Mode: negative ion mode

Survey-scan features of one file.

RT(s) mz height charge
265 1188.321 2.1e2 -
265 724.221 8.8e1 -
265 733.045 6.0e1 -
265 927.290 4.4e1 -
267 492.110 3.4e1 -
268 156.895 4.8e1 -
269 477.066 5.0e2 -
271 431.195 2.2e2 -
271 159.894 5.4e1 -
271 156.896 4.7e1 -
275 1155.329 3.1e4 1
275 577.906 3.5e3 -
275 577.540 1.3e3 -
275 723.057 8.2e2 1
275 725.079 7.4e2 1
275 679.089 5.5e2 -
275 722.057 4.8e2 -
275 717.056 4.1e2 1
275 578.890 2.9e2 -
275 613.143 2.3e2 -
275 640.161 1.9e2 -
275 579.876 1.6e2 -
275 1258.266 1.6e2 -
275 1209.248 9.4e1 -
275 1285.219 8.5e1 -
275 696.101 8.0e1 -
275 809.099 7.9e1 -
276 577.157 4.7e4 1
276 593.158 9.2e2 1
276 1171.325 4.1e2 -
276 681.085 2.8e2 -
276 677.090 2.4e2 -
278 565.196 5.0e2 -
278 736.053 3.6e1 -
279 567.203 6.3e1 -
280 1215.355 6.4e3 1
280 755.097 1.1e3 1
280 753.066 6.5e2 1
280 1186.346 5.2e2 -
280 751.064 5.2e2 1
280 750.067 4.4e2 -
280 709.096 2.9e2 -
280 749.070 2.7e2 -
280 707.098 2.2e2 -
280 748.083 1.8e2 -
280 706.093 1.7e2 -
280 711.093 1.5e2 -
280 1201.338 7.6e1 -
280 521.208 5.6e1 -
280 733.051 3.4e1 -
281 607.169 3.1e4 -
281 463.089 6.9e2 -
281 1044.399 1.7e2 -
282 436.227 4.2e2 -
282 538.153 4.2e1 -
283 598.175 8.7e1 -
284 496.247 6.6e2 1
284 717.288 5.1e1 -
286 1058.397 5.8e1 -
287 389.126 4.8e2 1
287 193.053 3.7e1 -
288 466.236 4.0e2 -
288 568.161 6.6e1 -
290 1378.441 3.4e1 -
292 339.071 1.2e3 -
292 735.076 8.3e2 1
292 224.068 4.3e2 -
292 677.135 1.9e2 -
292 441.002 1.6e2 -
292 738.076 1.5e2 1
292 484.967 1.3e2 -
292 809.045 9.5e1 -
292 397.010 8.4e1 -
292 480.000 6.7e1 -
292 729.077 6.6e1 -
292 164.050 6.5e1 -
292 115.004 5.9e1 -
292 590.920 4.3e1 -
292 835.009 3.4e1 -
293 496.246 9.4e2 1
293 836.330 2.4e2 1
293 483.993 1.3e2 -
293 894.255 5.6e1 -
294 600.170 5.4e1 -
296 578.169 4.1e1 -
297 223.060 4.1e2 -
297 133.014 1.3e2 -
297 1028.399 4.7e1 -
297 1144.415 3.8e1 -
297 1130.398 3.3e1 -
299 164.895 4.3e1 -
299 578.160 3.3e1 -
301 1061.404 6.6e1 -
301 505.134 4.4e1 -
302 1058.407 2.1e3 1
302 1116.323 1.0e2 -
302 1111.315 9.3e1 -
303 1114.334 1.3e2 -
305 447.095 4.1e2 1
306 477.105 1.0e3 1
306 416.106 7.1e2 -
306 418.108 1.0e2 -
307 160.894 7.1e1 -
309 161.895 4.9e1 -
311 593.161 4.7e1 -
313 1144.407 3.5e2 1
313 449.147 1.2e2 -
315 156.895 5.7e1 -
316 478.090 1.7e2 -
316 462.097 1.1e2 -
317 419.137 3.1e2 1
317 535.149 1.5e2 -
319 837.322 7.4e1 -
325 896.352 3.9e2 1
328 866.335 4.9e1 1
332 431.102 1.0e2 -
334 842.171 1.3e2 -
335 720.280 7.1e3 1
335 718.265 6.3e2 1
335 776.200 4.8e2 1
335 773.193 2.2e2 1
335 846.163 2.1e2 1
335 1441.574 2.0e2 1
335 850.161 1.2e2 -
335 844.163 1.1e2 -
335 772.188 9.3e1 -
335 878.136 7.6e1 -
335 769.217 7.0e1 -
335 702.235 6.6e1 -
335 750.259 5.8e1 1
335 768.267 5.4e1 -
336 690.270 3.7e2 1
336 716.241 5.0e1 -
336 880.117 4.0e1 -
338 162.894 9.8e1 -
338 164.897 4.6e1 -
338 146.900 3.9e1 -
340 159.894 6.8e1 -
343 775.318 7.2e1 1
343 601.270 7.2e1 1
344 591.174 3.4e2 -
344 663.267 4.1e1 -
345 158.893 4.1e1 -
346 160.893 6.3e1 -
355 748.278 4.6e2 1
355 850.231 6.6e1 -
355 933.129 4.6e1 -
355 916.107 3.4e1 -
356 734.299 3.2e4 1
356 1469.612 1.3e4 1
356 732.280 1.4e3 1
356 790.220 1.2e3 1
356 737.321 7.2e2 -
356 862.185 6.6e2 -
356 1467.591 6.5e2 1
356 860.183 5.4e2 -
356 734.953 4.6e2 -
356 859.181 4.4e2 -
356 1525.526 3.8e2 1
356 864.190 3.3e2 1
356 852.236 3.0e2 -
356 856.183 3.0e2 -
356 788.215 2.8e2 1
356 858.182 2.8e2 -
356 1483.592 2.7e2 -
356 716.248 2.4e2 1
356 1522.518 2.0e2 1
356 786.209 1.6e2 -
356 782.284 1.5e2 -
356 783.252 1.3e2 -
356 1596.480 1.3e2 1
356 892.152 1.2e2 1
356 1521.518 1.2e2 -
356 1594.500 1.1e2 -
356 795.244 9.6e1 -
356 764.274 9.4e1 1
356 1499.560 9.4e1 -
356 756.280 8.6e1 -
356 720.281 8.5e1 1
356 890.162 8.3e1 -
356 598.240 8.1e1 1
356 878.185 7.6e1 1
356 768.278 7.3e1 -
356 889.154 7.3e1 -
356 876.173 6.6e1 1
356 1520.534 6.5e1 -
356 891.153 6.4e1 -
356 772.243 5.1e1 -
356 780.274 4.6e1 -
356 1579.439 4.3e1 -
356 776.273 3.3e1 -
357 1439.599 8.2e2 1
357 829.208 1.6e2 -
357 718.261 1.4e2 1
357 730.259 1.2e2 1
357 896.161 7.2e1 -
357 796.222 7.0e1 -
357 851.217 6.2e1 -
357 747.262 5.6e1 -
357 950.235 4.9e1 -
